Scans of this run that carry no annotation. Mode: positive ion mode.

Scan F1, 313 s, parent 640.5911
255.2193/33.1
256.2129/4.3
283.2525/100.0
284.2547/25.6
311.2861/24.9
312.2962/6.2
640.5867/20.9

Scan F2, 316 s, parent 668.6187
197.0586/4.0
283.2504/100.0
284.2555/23.4
311.1313/4.7
311.2838/88.6
312.2846/22.1
313.2886/4.3
558.0182/4.1
622.0139/4.4
668.6185/42.2

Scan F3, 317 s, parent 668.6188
254.8175/3.2
283.2510/88.7
284.2570/17.1
297.2737/3.7
309.2701/5.0
311.2841/100.0
312.2880/14.8
313.2863/5.1
666.6011/4.0
668.6212/31.6

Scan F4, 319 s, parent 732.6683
80.9153/5.8
571.5415/6.4
613.5960/8.1
614.6020/6.1
689.0067/5.7
730.6760/4.2
730.7264/12.2
732.6677/100.0

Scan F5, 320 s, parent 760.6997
299.0425/3.9
355.0561/4.6
359.0190/5.1
641.6187/8.4
642.6303/6.2
757.7360/4.0
758.6771/8.4
758.7328/5.1
760.7018/100.0

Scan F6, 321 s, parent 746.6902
586.5776/4.3
627.6103/14.1
628.6140/4.9
664.0365/7.0
744.6631/7.0
744.7156/9.7
746.6838/100.0

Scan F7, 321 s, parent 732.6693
613.5872/12.2
614.5955/8.7
690.6272/7.3
730.6592/6.0
730.7205/6.3
732.6666/100.0

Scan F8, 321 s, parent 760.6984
105.0395/3.9
239.0776/6.5
299.0504/4.9
300.0500/4.6
641.6324/8.5
642.6236/9.1
718.6421/3.9
758.6776/8.9
758.7587/9.1
760.7001/100.0

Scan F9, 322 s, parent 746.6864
627.6027/19.7
628.6115/6.2
744.6714/8.0
746.6833/100.0

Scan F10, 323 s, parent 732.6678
613.5869/14.4
690.6143/4.7
729.7009/5.2
730.6512/5.7
730.6972/12.4
732.6693/100.0

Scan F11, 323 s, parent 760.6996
359.0216/5.5
641.6224/8.5
757.7283/3.3
758.6998/8.9
760.6999/100.0

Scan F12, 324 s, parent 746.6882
181.0619/2.9
627.6083/12.5
628.6138/4.0
743.7324/3.7
744.7120/6.6
746.6847/100.0

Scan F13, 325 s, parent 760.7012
239.0808/5.2
359.0156/4.3
627.6119/4.3
641.6263/11.2
642.6271/5.6
757.6657/5.8
757.7601/4.5
758.6816/6.6
758.7227/10.7
760.6998/100.0

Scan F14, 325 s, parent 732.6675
613.5838/20.0
614.6041/4.8
690.6267/4.5
729.7239/3.6
730.6451/6.1
730.7030/7.4
732.6709/100.0

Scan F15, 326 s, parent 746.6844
613.5948/4.3
627.6127/13.5
628.6161/4.5
704.6371/3.8
743.7215/2.9
744.7194/10.9
746.6857/100.0

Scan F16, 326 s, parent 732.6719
613.5899/14.0
614.5986/5.5
690.6183/4.5
729.6614/3.6
730.6862/5.2
730.7247/5.0
732.6700/100.0

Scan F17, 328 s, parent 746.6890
558.0112/2.7
613.5886/3.8
627.6062/12.4
628.6082/5.7
743.6832/3.2
743.7298/3.4
744.6967/8.0
746.6847/100.0

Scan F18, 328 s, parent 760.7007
299.0510/6.6
300.0481/3.6
415.0298/3.9
641.6221/12.8
642.6270/4.6
757.6569/3.1
758.6975/9.9
760.7002/100.0

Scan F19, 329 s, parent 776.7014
311.2448/5.1
641.6298/6.7
655.6326/6.0
656.6434/9.4
679.4029/4.6
734.6528/3.8
773.6913/4.7
774.7173/75.2
776.6970/100.0

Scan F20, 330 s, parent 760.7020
299.0515/6.0
355.0617/4.6
415.0320/4.2
503.1029/3.9
599.5801/4.8
641.6254/5.7
642.6256/6.7
758.6769/9.8
758.7525/5.9
760.7020/100.0

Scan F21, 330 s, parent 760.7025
105.0406/3.4
149.0226/4.1
299.0505/5.7
359.0246/4.2
361.0200/2.9
640.6754/3.0
641.6197/9.1
718.6475/3.7
758.6948/6.9
760.6968/100.0

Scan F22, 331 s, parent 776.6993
641.6182/4.6
655.6434/7.0
656.6468/4.9
679.4033/4.0
707.4277/4.7
773.6943/10.0
774.7145/86.8
776.6979/100.0

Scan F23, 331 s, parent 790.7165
655.6390/4.2
656.6415/5.3
669.6663/6.0
787.7042/4.2
788.7218/39.9
790.7098/100.0

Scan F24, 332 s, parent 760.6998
239.0757/4.3
299.0536/11.5
301.0482/4.4
359.0253/10.1
627.6078/3.8
641.6182/12.3
642.6235/7.7
720.6486/4.3
758.6907/8.5
760.6972/100.0

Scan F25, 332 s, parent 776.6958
641.6181/10.2
642.6217/4.5
655.6337/5.6
656.6376/4.7
679.3906/5.0
773.7013/7.2
774.7156/95.5
776.6967/100.0

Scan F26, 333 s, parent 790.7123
787.6552/4.7
788.7265/35.4
790.7104/100.0

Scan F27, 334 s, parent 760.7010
167.0378/3.9
281.0365/4.4
299.0467/9.2
300.0530/4.6
415.0328/6.0
641.6251/13.3
642.6219/8.8
643.6229/3.7
758.6983/10.4
760.6999/100.0

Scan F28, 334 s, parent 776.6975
641.6234/8.0
655.6370/9.8
656.6353/3.8
679.4080/3.9
733.6704/3.3
773.6988/4.1
773.7827/3.5
774.7150/74.2
776.6972/100.0

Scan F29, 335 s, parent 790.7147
607.2798/3.8
669.6669/4.7
670.6640/4.8
787.7133/9.8
788.7332/35.4
790.7098/100.0

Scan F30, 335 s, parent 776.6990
95.0185/3.4
121.0403/4.7
641.6193/9.2
655.6456/8.5
679.4130/5.7
732.6699/3.9
773.7181/5.3
774.5452/4.5
774.7145/100.0
776.6973/91.4

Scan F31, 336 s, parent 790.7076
655.6287/5.0
669.6543/3.5
670.6579/3.6
787.7167/9.3
788.6339/4.0
788.7313/36.0
790.7093/100.0

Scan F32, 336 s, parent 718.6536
179.0874/5.0
599.5779/18.1
600.5742/9.3
716.6614/10.6
716.7110/30.6
718.6575/100.0

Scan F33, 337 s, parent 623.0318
331.9445/10.0
393.9642/19.5
413.9717/12.6
415.9663/11.8
455.9834/16.8
475.9897/17.2
477.9857/32.4
540.0043/84.1
558.0152/27.1
623.0312/100.0

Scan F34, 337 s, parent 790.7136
655.6486/4.4
670.6647/4.9
787.7002/6.3
788.7282/35.1
790.7147/100.0

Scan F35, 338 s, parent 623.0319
393.9641/19.9
413.9707/13.4
415.9676/11.8
455.9829/17.6
475.9901/19.1
477.9855/35.7
540.0038/89.1
541.0071/10.5
558.0150/29.1
623.0313/100.0

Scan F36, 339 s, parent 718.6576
95.0563/6.0
181.0639/5.4
211.0783/5.8
599.5721/21.2
600.5940/6.0
715.6944/7.6
716.7020/29.9
718.6529/100.0

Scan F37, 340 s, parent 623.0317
331.9445/10.7
393.9638/18.6
413.9700/12.5
415.9678/10.0
455.9833/17.1
475.9897/18.4
477.9852/32.2
540.0040/85.2
558.0146/28.6
623.0311/100.0

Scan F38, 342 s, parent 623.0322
331.9440/10.4
393.9643/18.5
413.9711/11.1
415.9659/11.6
455.9834/16.4
475.9897/17.7
477.9857/32.3
540.0046/84.1
558.0159/28.5
623.0317/100.0

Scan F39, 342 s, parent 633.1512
223.0475/8.2
224.0466/3.1
225.0437/6.1
227.0294/4.4
284.9948/3.1
301.0468/5.9
356.0586/5.9
357.0608/14.1
358.0605/6.3
633.1495/100.0

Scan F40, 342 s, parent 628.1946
223.0477/55.2
225.0280/21.1
281.0396/15.0
284.9983/43.4
299.0503/46.6
355.0614/100.0
356.0611/25.9
359.0207/22.4
371.0935/17.1
625.0351/19.0

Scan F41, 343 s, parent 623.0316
331.9440/11.2
393.9644/20.7
413.9716/13.5
415.9673/10.9
455.9838/17.7
475.9904/19.5
477.9857/33.1
540.0040/83.1
558.0154/27.6
623.0314/100.0

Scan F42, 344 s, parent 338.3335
256.2498/100.0
257.2531/14.4
338.3333/14.5

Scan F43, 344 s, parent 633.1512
223.0466/6.9
225.0388/6.9
284.9971/5.4
299.0477/5.1
300.0494/6.4
355.0627/6.5
356.0618/6.6
357.0578/12.0
358.0553/6.1
633.1514/100.0

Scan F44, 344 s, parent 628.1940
223.0477/47.9
225.0291/22.9
266.9840/16.5
284.9978/36.8
299.0510/40.8
355.0619/100.0
356.0654/38.2
359.0194/29.3
371.0934/21.3
625.0356/21.5

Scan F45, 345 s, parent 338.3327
256.2497/100.0
257.2530/16.2
338.3321/22.3

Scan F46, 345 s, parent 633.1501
223.0501/5.3
284.9969/9.1
286.9958/5.0
299.0516/6.8
301.0482/7.3
355.0673/4.1
356.0626/8.8
357.0588/12.9
361.0157/4.5
633.1498/100.0

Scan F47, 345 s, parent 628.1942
223.0483/46.0
225.0275/35.0
266.9886/21.6
284.9984/53.9
299.0512/63.1
355.0609/100.0
356.0599/31.4
357.0613/18.9
359.0186/21.9
625.0338/24.1

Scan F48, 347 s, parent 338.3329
102.0622/3.0
256.2498/100.0
257.2531/18.4
338.3330/15.5

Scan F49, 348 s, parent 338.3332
256.2497/100.0
257.2535/15.5
338.3330/19.3

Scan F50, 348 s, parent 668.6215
283.2509/98.4
284.2519/14.5
309.2673/4.0
311.2838/100.0
312.2882/30.5
580.3055/9.8
581.3047/4.3
622.0345/5.7
666.6121/4.6
668.6168/41.8

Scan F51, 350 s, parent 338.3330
88.0453/3.2
102.0623/4.0
256.2501/100.0
257.2529/18.4
338.3327/18.3

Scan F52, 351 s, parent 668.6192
283.2519/100.0
284.2552/23.1
285.2574/4.3
311.2842/96.5
312.2881/15.1
580.3009/4.6
622.0311/3.4
635.2863/3.6
666.5864/3.2
668.6172/35.6

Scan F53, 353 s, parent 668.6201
283.2518/100.0
284.2552/21.0
311.2844/88.3
312.2865/21.0
668.6196/36.4

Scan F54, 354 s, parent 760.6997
239.0774/4.4
299.0525/8.7
355.0600/4.4
359.0212/6.4
415.0334/3.7
641.6237/7.1
642.6262/6.8
758.6931/8.3
758.7322/8.4
760.6990/100.0

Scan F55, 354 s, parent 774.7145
413.2561/3.0
641.6133/3.7
655.6397/9.8
656.6398/4.8
771.6768/10.0
772.7044/13.2
774.7139/100.0

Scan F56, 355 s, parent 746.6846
413.2675/7.2
585.5581/3.0
586.5690/1.9
627.6130/9.3
628.6110/3.4
629.6357/1.9
743.7200/3.5
744.6576/6.6
744.7163/8.9
746.6863/100.0

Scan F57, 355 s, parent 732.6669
121.0724/2.3
393.2914/2.3
571.5475/2.6
613.5869/12.6
614.5919/3.4
690.6152/4.1
691.6324/2.1
730.6591/6.5
730.7241/10.7
732.6688/100.0

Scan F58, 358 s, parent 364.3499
83.0533/11.3
97.0718/8.9
100.0452/7.0
107.0571/9.3
111.0905/7.5
135.0925/8.7
265.2388/9.8
282.2671/17.1
284.2844/10.3
364.3487/100.0

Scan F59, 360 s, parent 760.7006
167.0348/3.3
281.0406/3.5
299.0513/10.8
300.0523/3.4
355.0560/3.8
359.0204/5.5
641.6237/9.5
642.6258/5.7
758.7109/7.7
760.7004/100.0

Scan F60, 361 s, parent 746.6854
586.5660/3.0
613.5911/3.6
627.6058/11.6
628.6081/6.1
704.6316/2.2
743.6864/1.9
743.7464/2.8
744.6580/4.8
744.7328/7.3
746.6856/100.0

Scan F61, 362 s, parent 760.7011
239.0797/5.9
299.0530/12.4
359.0204/7.7
415.0341/4.5
429.0846/5.7
641.6299/9.4
642.6256/6.6
758.6772/8.2
758.7286/7.8
760.7004/100.0

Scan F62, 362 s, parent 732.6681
571.5466/1.6
571.7225/1.7
613.5879/8.8
614.5929/5.4
690.6232/1.8
693.6460/2.2
729.7183/2.7
730.6689/6.6
730.7144/10.7
732.6693/100.0

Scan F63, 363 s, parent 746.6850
121.0382/1.8
626.6556/2.5
627.6085/16.6
628.6158/6.7
656.6428/1.8
664.0410/1.5
704.6451/2.8
743.7250/3.7
744.7397/9.3
746.6855/100.0

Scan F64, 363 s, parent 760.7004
225.0264/5.1
299.0502/7.8
355.0573/3.9
359.0212/4.3
415.0358/4.4
641.6263/8.8
642.6251/7.0
757.7343/3.9
758.7197/5.4
760.6984/100.0

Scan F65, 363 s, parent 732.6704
105.0421/1.8
571.5426/3.4
613.5917/9.0
614.5973/4.0
690.6176/3.2
729.7232/3.8
730.5556/1.9
730.6158/1.9
730.7191/12.8
732.6700/100.0

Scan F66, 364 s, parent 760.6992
239.0807/4.5
281.0359/4.2
299.0516/11.1
355.0605/6.5
359.0201/5.5
503.1044/4.8
641.6234/10.8
642.6267/5.4
758.6951/5.7
760.7004/100.0

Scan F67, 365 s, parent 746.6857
585.5627/2.5
586.5690/2.0
613.6014/2.2
627.6059/14.3
628.6149/4.1
656.6498/2.0
664.0485/3.6
743.7126/5.3
744.6935/8.7
746.6855/100.0

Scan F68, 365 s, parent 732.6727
105.0435/1.7
571.5474/1.8
612.6393/1.7
613.5944/9.2
614.5918/4.4
690.6135/2.9
729.7045/3.1
730.6028/2.2
730.6884/6.0
732.6694/100.0

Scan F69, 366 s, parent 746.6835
119.0564/2.7
144.0575/1.6
586.5698/2.4
627.6057/15.9
628.6124/7.1
704.6330/2.8
743.7187/5.9
744.6944/6.8
744.7419/12.8
746.6855/100.0

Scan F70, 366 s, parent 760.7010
167.0346/4.0
239.0809/4.6
299.0506/13.7
355.0598/6.9
359.0216/7.2
641.6229/11.9
642.6244/6.8
758.6787/8.7
758.7497/5.2
760.6988/100.0

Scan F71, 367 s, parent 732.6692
571.5449/2.2
599.5757/1.8
613.5956/12.8
614.5909/5.3
690.6253/1.8
691.6289/1.7
729.6619/1.7
730.6760/7.1
730.7184/9.5
732.6702/100.0

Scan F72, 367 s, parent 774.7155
628.5990/3.0
641.6220/2.8
655.6420/8.7
656.6555/4.0
710.7024/2.3
733.6635/2.3
771.6639/4.9
772.6967/7.6
774.7160/100.0

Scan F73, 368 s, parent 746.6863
105.0427/1.3
585.5583/2.3
586.5643/1.8
627.6091/11.2
628.6106/6.9
629.6086/1.3
743.6487/2.0
743.7103/2.9
744.7391/10.1
746.6838/100.0

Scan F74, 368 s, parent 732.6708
121.0403/1.9
571.5483/3.3
613.5920/14.2
614.5902/4.9
690.6186/2.0
691.6481/2.2
729.7067/4.2
730.6600/5.1
730.7220/11.2
732.6674/100.0

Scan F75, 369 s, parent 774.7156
109.0735/2.8
641.6243/4.8
642.6263/2.9
655.6414/7.5
656.6555/3.8
657.6374/2.7
734.6400/2.1
771.6912/3.9
772.6991/9.8
774.7126/100.0

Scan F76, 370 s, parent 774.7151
105.0040/2.2
119.0593/2.4
417.1888/2.0
641.6229/2.0
655.6507/5.5
656.6389/3.4
732.6768/2.1
771.6595/4.0
772.7053/8.1
774.7166/100.0

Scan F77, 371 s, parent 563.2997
171.0107/4.7
184.8663/3.0
435.2508/8.0
447.2156/3.8
448.2206/3.7
462.2330/2.5
534.2598/3.5
535.2996/9.0
536.2927/5.0
563.3001/100.0

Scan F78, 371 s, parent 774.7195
109.0722/2.9
641.6310/5.4
642.6281/2.3
655.6378/7.4
656.6418/3.2
771.5906/2.3
771.6664/4.2
771.7236/2.7
772.6969/10.5
774.7145/100.0

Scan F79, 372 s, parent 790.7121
283.2537/3.9
655.6408/12.6
656.6373/4.3
787.7004/6.6
787.7530/4.5
788.7295/63.6
790.7104/100.0

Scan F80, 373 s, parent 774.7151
184.0505/2.1
248.9699/1.7
641.6280/4.2
655.6409/8.3
771.5357/1.8
771.6304/1.8
771.6839/5.4
772.6464/2.4
772.6974/7.6
774.7172/100.0

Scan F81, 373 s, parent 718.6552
105.0407/4.4
599.5732/11.9
600.5801/4.9
652.6682/4.4
715.6941/7.9
716.7045/36.9
718.6556/100.0

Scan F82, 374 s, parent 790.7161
123.0156/3.1
129.0414/2.9
613.5883/4.3
655.6401/6.0
670.6538/4.8
787.6846/4.3
787.7531/4.5
788.6247/4.2
788.7302/53.3
790.7120/100.0

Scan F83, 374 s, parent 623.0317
331.9445/11.8
393.9641/20.1
413.9708/13.9
415.9673/11.9
455.9830/18.2
475.9898/20.6
477.9856/33.9
540.0040/89.4
558.0149/29.7
623.0314/100.0

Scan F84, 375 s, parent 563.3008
133.0771/3.9
435.2446/4.3
447.2195/9.6
501.4260/4.6
535.2662/5.5
535.3052/10.7
536.3039/4.8
560.1279/4.5
561.4364/8.8
563.3007/100.0

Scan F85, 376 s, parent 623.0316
331.9455/10.3
393.9644/18.7
413.9718/11.3
415.9665/12.1
455.9833/16.7
475.9901/18.7
477.9859/31.2
540.0043/81.3
558.0152/29.9
623.0314/100.0

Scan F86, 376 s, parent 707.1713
355.0600/12.8
356.0609/8.1
357.0617/11.0
359.0182/11.9
431.0845/8.0
585.5605/8.3
703.7003/9.8
704.6406/31.1
705.6471/17.3
707.1707/100.0

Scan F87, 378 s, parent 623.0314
331.9448/9.9
393.9637/20.3
413.9719/11.8
415.9664/10.6
455.9825/15.3
475.9900/18.3
477.9861/32.3
540.0043/85.7
558.0152/27.1
623.0316/100.0

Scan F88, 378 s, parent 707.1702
355.0610/12.0
356.0642/14.9
357.0598/13.3
359.0172/7.4
361.0201/7.2
585.5607/10.5
703.6906/12.5
704.6367/25.6
705.6375/19.0
707.1689/100.0

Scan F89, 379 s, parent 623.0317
331.9448/11.7
393.9638/20.0
413.9714/13.0
415.9662/11.6
455.9843/16.9
475.9897/18.9
477.9853/34.6
540.0045/88.1
558.0154/29.0
623.0317/100.0

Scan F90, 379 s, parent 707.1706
223.0483/10.7
299.0524/6.7
355.0587/10.5
356.0622/8.8
357.0642/14.1
585.5556/10.0
703.6972/15.7
704.6449/23.4
705.6437/17.1
707.1695/100.0

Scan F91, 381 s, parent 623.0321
331.9445/12.0
393.9644/20.8
413.9707/12.5
415.9670/10.5
455.9831/16.1
475.9904/17.8
477.9859/33.1
540.0045/92.1
558.0151/30.1
623.0317/100.0

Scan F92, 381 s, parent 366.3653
88.0453/3.8
102.0627/3.2
284.2829/100.0
285.2867/16.4
366.3650/23.3

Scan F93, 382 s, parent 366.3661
88.0446/3.5
284.2831/100.0
285.2863/17.8
366.3659/23.1

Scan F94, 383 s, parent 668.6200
283.2505/78.6
284.2539/19.3
297.2692/3.9
311.2845/100.0
312.2852/17.9
313.2932/3.6
666.6047/5.9
668.6201/31.7

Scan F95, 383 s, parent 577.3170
435.2470/3.4
507.2713/5.3
508.2824/3.1
534.2637/3.5
535.2676/52.0
536.2728/22.9
537.2751/3.4
575.3942/3.4
575.4298/3.3
577.3179/100.0

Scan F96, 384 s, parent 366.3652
102.0625/3.1
284.2828/100.0
285.2867/21.1
366.3653/22.8

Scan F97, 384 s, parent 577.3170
507.2711/7.2
508.2825/3.2
534.2590/2.2
535.2680/65.6
536.2716/21.3
537.2730/4.0
549.3172/2.5
574.4868/2.2
575.4951/3.4
577.3168/100.0

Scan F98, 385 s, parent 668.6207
283.2514/100.0
284.2531/18.1
309.2658/3.0
311.2841/99.9
312.2884/20.6
666.5881/3.3
668.6143/31.2

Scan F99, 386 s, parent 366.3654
88.0450/3.6
284.2829/100.0
285.2865/16.8
366.3647/26.7

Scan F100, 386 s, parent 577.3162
447.2135/2.2
507.2752/3.7
508.2795/3.1
534.2711/2.8
535.2689/49.6
536.2714/18.3
537.2778/3.3
549.3184/2.9
575.4266/2.1
577.3163/100.0

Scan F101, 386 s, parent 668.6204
283.2520/100.0
284.2560/22.6
311.2837/90.2
312.2871/28.3
622.0289/4.7
650.5674/3.3
666.6055/3.5
668.6200/39.1

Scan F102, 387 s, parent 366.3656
284.2829/100.0
285.2866/17.9
366.3654/22.9

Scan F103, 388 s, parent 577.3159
447.2103/3.3
461.2279/2.6
507.2713/8.6
517.2537/4.7
534.2671/3.1
535.2676/60.4
536.2723/25.3
537.2756/3.9
575.4390/2.9
577.3154/100.0

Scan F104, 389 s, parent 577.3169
435.2444/5.0
507.2696/7.8
517.2585/3.2
534.2603/4.0
535.2686/77.8
536.2733/31.6
537.2738/3.7
575.2927/4.5
575.4225/3.9
577.3167/100.0

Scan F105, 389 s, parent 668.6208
283.2507/75.4
284.2535/13.0
309.2651/3.3
311.2835/100.0
312.2880/20.8
666.5992/7.5
668.6199/35.6

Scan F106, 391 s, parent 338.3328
69.0352/32.2
83.0544/51.4
93.0398/42.1
97.0713/72.5
100.0457/35.3
121.0751/41.1
142.1005/31.9
149.1093/45.7
256.2487/100.0
338.3317/45.2

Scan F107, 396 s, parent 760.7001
239.0812/7.1
299.0523/20.9
300.0519/13.4
355.0604/9.6
359.0180/10.4
429.0820/7.8
641.6217/12.0
642.6251/7.8
758.7263/6.7
760.7014/100.0

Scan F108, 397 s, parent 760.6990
239.0804/8.1
299.0505/22.1
300.0482/6.3
355.0623/7.5
359.0204/13.6
429.0817/6.6
641.6218/16.0
642.6281/7.6
758.7412/7.7
760.6993/100.0

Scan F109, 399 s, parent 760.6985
239.0795/10.0
281.0411/7.9
299.0497/18.9
355.0612/9.8
359.0225/15.1
415.0307/6.9
641.6225/13.2
642.6325/8.3
758.6825/9.0
760.6998/100.0

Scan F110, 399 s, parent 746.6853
585.5551/4.8
627.6051/20.9
628.6103/8.1
704.6343/1.7
743.5084/1.9
743.7090/5.7
744.5677/2.6
744.6191/1.9
744.7299/12.8
746.6856/100.0

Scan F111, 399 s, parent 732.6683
131.0611/1.9
571.5430/5.5
613.5940/18.1
614.5958/8.1
690.6204/4.0
692.6226/2.4
729.7163/7.6
730.6099/2.3
730.7261/18.5
732.6677/100.0

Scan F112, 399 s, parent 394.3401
134.0717/12.5
135.0739/1.1
149.0008/2.5
150.0063/0.7
312.3149/0.7
322.2418/2.8
323.2456/2.6
392.2853/0.8
394.3409/100.0

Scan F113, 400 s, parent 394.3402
134.0718/15.0
135.0755/0.6
148.9996/1.3
251.1508/1.0
322.2412/3.2
323.2492/2.6
324.2555/1.0
394.3402/100.0

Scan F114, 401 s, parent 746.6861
119.0576/2.0
585.5576/4.3
627.6083/21.6
628.6078/4.9
656.6440/2.3
704.6470/1.9
743.5532/1.9
743.7258/8.2
744.7383/10.3
746.6848/100.0

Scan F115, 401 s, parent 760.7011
281.0382/8.6
299.0495/22.8
300.0508/8.5
355.0607/7.8
359.0216/12.0
415.0280/10.0
429.0828/9.2
641.6250/14.9
758.7454/6.7
760.7004/100.0

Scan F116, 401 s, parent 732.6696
209.0636/2.2
571.5409/3.0
613.5929/13.8
614.5895/4.2
642.6332/1.8
690.6286/3.2
729.5579/2.2
729.7109/4.6
730.7219/14.7
732.6681/100.0

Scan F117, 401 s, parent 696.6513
311.2838/100.0
312.2894/24.4
694.7213/4.2
696.6505/25.8

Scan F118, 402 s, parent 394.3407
134.0724/15.9
135.0763/1.6
148.9999/1.0
322.2447/3.2
323.2515/2.8
324.2525/0.5
355.2441/0.5
394.3400/100.0

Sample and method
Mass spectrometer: impact HD
Sample: run type: pooled QC
Data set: Moorena bouillonii extracts
Accession: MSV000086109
